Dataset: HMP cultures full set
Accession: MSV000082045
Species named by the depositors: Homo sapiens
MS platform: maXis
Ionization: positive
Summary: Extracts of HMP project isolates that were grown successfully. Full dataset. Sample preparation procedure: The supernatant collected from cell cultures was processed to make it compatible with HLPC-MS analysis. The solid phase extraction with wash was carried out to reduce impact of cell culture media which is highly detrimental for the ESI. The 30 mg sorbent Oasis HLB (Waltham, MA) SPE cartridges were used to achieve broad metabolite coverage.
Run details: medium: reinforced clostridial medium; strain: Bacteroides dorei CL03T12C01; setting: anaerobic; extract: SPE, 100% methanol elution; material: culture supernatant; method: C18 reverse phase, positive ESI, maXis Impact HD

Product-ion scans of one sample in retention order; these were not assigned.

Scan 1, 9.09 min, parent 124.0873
83.0601 | 905
124.0885 | 10000

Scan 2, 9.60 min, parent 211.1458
86.0987 | 880
98.0589 | 1055
114.0937 | 1005
123.0840 | 603
127.0877 | 704
153.1221 | 553
165.1294 | 930
167.1266 | 804
169.0471 | 653
211.1474 | 10000

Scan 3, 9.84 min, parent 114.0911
109.0092 | 644
111.0230 | 441
114.0899 | 10000

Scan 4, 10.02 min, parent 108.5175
86.0075 | 1396
87.0042 | 7705
88.0028 | 4370
95.0147 | 991
96.0098 | 5137
97.0082 | 10000
97.9481 | 811
98.0071 | 2974
100.0121 | 1666
106.0149 | 9414

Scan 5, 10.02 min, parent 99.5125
74.9372 | 205
79.0002 | 521
87.0044 | 378
88.0066 | 2362
89.0086 | 223
92.9420 | 322
97.0100 | 10000
98.0073 | 1351

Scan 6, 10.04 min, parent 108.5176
86.0075 | 1149
87.0042 | 10000
88.0042 | 1697
89.0017 | 836
96.0089 | 9766
97.0093 | 6895
98.0100 | 1083
105.0161 | 2520
106.0150 | 7139
107.0143 | 1122

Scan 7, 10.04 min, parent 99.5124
74.9396 | 294
76.9319 | 282
78.9991 | 501
83.9980 | 323
87.0041 | 1469
88.0044 | 2690
89.0058 | 484
96.0099 | 1123
97.0094 | 10000
98.0066 | 1953

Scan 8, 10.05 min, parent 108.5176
77.9990 | 596
86.0075 | 349
87.0038 | 10000
88.0035 | 450
95.0110 | 904
96.0091 | 9263
97.0086 | 536
98.0132 | 671
105.0153 | 687
106.0149 | 409

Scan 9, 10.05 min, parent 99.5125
77.9990 | 1102
79.0194 | 414
87.0039 | 5757
87.1181 | 384
88.0039 | 5864
89.0017 | 1063
90.9482 | 847
96.0099 | 4912
97.0092 | 10000
98.0118 | 807

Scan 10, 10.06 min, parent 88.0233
74.9358 | 1809
76.9327 | 2476
77.9994 | 2476
86.0092 | 10000

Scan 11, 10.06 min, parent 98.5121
77.9989 | 942
86.0070 | 251
87.0043 | 9399
88.0048 | 668
88.0244 | 286
95.0124 | 456
96.0091 | 10000
97.0094 | 1012

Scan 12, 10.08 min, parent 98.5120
77.9991 | 661
86.0065 | 364
87.0038 | 8945
88.0192 | 241
90.9481 | 400
95.0128 | 499
96.0091 | 10000
97.0101 | 644

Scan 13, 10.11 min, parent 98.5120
78.0009 | 366
86.0067 | 574
87.0040 | 9365
90.9481 | 346
95.0121 | 794
96.0091 | 10000
97.0078 | 600

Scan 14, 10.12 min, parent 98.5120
77.9978 | 471
86.0063 | 507
87.0039 | 9902
88.0046 | 578
90.9477 | 756
95.0117 | 1023
96.0090 | 10000
97.0104 | 210

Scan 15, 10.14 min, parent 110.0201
77.9987 | 673
86.0064 | 535
87.0042 | 10000
95.0119 | 435
96.0093 | 7891
97.0101 | 335
99.0120 | 731
99.9474 | 290
105.0146 | 1182

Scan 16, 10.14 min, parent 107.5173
86.0067 | 10000
87.0036 | 3030
88.9328 | 757
90.9460 | 788
93.0135 | 697
95.0131 | 7002
95.0310 | 1152
96.0056 | 1302
98.9571 | 757
99.0143 | 788

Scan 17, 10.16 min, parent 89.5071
77.9993 | 548
86.0058 | 394
87.0040 | 10000

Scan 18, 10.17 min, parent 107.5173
78.0048 | 1003
84.0130 | 860
86.0059 | 10000
87.0056 | 2939
88.9333 | 860
93.0207 | 1219
95.0106 | 7275
96.0082 | 2473
99.9511 | 753
104.0144 | 1147

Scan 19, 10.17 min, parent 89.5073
77.9990 | 664
79.0182 | 217
86.0075 | 314
87.0039 | 10000

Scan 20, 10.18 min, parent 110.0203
77.9981 | 584
86.0055 | 590
87.0041 | 10000
95.0117 | 293
96.0093 | 9185
97.0099 | 341
99.0129 | 528
99.9470 | 279
105.0133 | 1067
106.0160 | 357

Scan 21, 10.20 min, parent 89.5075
76.5195 | 227
77.9977 | 298
86.0068 | 917
86.5069 | 219
87.0037 | 10000
87.5059 | 1191

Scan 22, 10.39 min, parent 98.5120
78.0025 | 1250
82.9968 | 1049
86.0076 | 2258
87.0038 | 6733
90.9470 | 1854
96.0084 | 10000

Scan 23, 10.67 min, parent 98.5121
83.5218 | 1177
87.0038 | 4392
88.7050 | 588
96.0097 | 10000
96.0465 | 549
98.5115 | 2864

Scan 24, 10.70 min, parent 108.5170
87.0034 | 10000
89.1040 | 647
89.9402 | 1530
93.0598 | 1235
96.0093 | 4058
97.0134 | 1824

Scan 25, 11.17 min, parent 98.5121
87.0028 | 2339
92.9488 | 524
96.0084 | 10000

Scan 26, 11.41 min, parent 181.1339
85.0849 | 1648
97.9655 | 1722
131.9713 | 1985
141.9591 | 3933
153.1011 | 2135
153.1366 | 3484
157.9797 | 1686
159.9697 | 3633
160.0538 | 1461
181.1320 | 10000

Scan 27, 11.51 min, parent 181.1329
88.9329 | 1168
121.0651 | 1313
127.0992 | 1204
136.9440 | 1570
153.1399 | 6313
155.1144 | 1460
162.0930 | 1606
163.0850 | 1788
164.9944 | 1204
181.1357 | 10000

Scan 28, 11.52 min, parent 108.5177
87.0037 | 2179
90.9037 | 1899
95.0116 | 1564
96.0082 | 10000
98.0151 | 2123
105.0127 | 5195

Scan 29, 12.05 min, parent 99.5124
87.0046 | 8906
96.0095 | 3594
97.1395 | 4375
97.5140 | 5000
99.5121 | 10000

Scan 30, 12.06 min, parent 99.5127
88.0058 | 4036
89.0042 | 2981
97.0097 | 10000
97.9997 | 1926
